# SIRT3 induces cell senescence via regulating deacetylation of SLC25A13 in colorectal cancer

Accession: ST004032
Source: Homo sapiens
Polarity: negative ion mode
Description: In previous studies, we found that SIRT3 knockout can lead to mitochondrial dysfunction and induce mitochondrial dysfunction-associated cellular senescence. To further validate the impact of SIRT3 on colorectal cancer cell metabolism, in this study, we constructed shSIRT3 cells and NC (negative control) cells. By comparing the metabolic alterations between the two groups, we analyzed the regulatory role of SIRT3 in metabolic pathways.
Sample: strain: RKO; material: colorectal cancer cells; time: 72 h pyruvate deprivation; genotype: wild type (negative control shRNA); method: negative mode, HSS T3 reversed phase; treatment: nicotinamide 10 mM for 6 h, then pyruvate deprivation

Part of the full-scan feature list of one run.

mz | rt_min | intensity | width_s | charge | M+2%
277.0852 | 8.12 | 1.9e6 | 3 | - | -
302.1344 | 8.12 | 1.8e6 | 6 | - | -
294.1181 | 8.12 | 1.5e6 | 4 | - | -
474.0712 | 8.12 | 1.5e6 | 4 | - | -
351.0037 | 8.12 | 1.5e6 | 4 | - | -
196.0599 | 8.12 | 1.3e6 | 4 | - | -
310.0010 | 8.12 | 1.1e6 | 4 | - | -
284.0881 | 8.12 | 1.1e6 | 7 | - | -
328.1136 | 8.12 | 1.1e6 | 4 | - | -
295.0502 | 8.12 | 1.0e6 | 5 | - | -
428.0655 | 8.12 | 9.4e5 | 4 | - | -
217.1178 | 8.12 | 8.0e5 | 4 | - | -
429.0733 | 8.12 | 7.9e5 | 4 | - | -
349.1059 | 8.12 | 7.3e5 | 5 | - | -
352.1135 | 8.12 | 7.2e5 | 5 | - | -
489.1279 | 8.12 | 7.1e5 | 5 | - | -
198.0755 | 8.12 | 5.7e5 | 5 | - | -
302.1167 | 8.12 | 4.2e5 | 4 | - | -
189.0388 | 8.12 | 4.0e5 | 5 | - | -
216.0499 | 8.12 | 3.6e5 | 6 | - | -
188.0547 | 8.12 | 3.5e5 | 6 | - | -
231.0432 | 8.12 | 3.4e5 | 4 | - | -
547.1341 | 8.12 | 3.4e5 | 6 | - | -
420.1430 | 8.12 | 3.2e5 | 4 | - | -
342.0936 | 8.12 | 2.9e5 | 6 | - | -
344.1811 | 8.12 | 2.9e5 | 7 | - | -
299.0868 | 8.12 | 2.5e5 | 6 | - | -
210.0757 | 8.12 | 2.5e5 | 6 | - | -
167.0445 | 8.12 | 2.0e5 | 79 | - | -
182.0442 | 8.12 | 1.5e5 | 10 | - | -
293.1131 | 8.14 | 1.1e6 | 4 | - | -
232.0577 | 8.14 | 1.1e6 | 4 | - | -
481.1049 | 8.14 | 1.0e6 | 4 | - | -
141.0287 | 8.14 | 1.0e6 | 29 | - | -
308.9929 | 8.14 | 9.7e5 | 5 | - | -
102.0178 | 8.14 | 9.6e5 | 23 | - | -
576.1213 | 8.14 | 9.0e5 | 5 | - | -
447.2078 | 8.14 | 8.5e5 | 4 | - | -
431.0740 | 8.14 | 8.5e5 | 4 | - | -
444.1192 | 8.14 | 8.4e5 | 4 | - | -
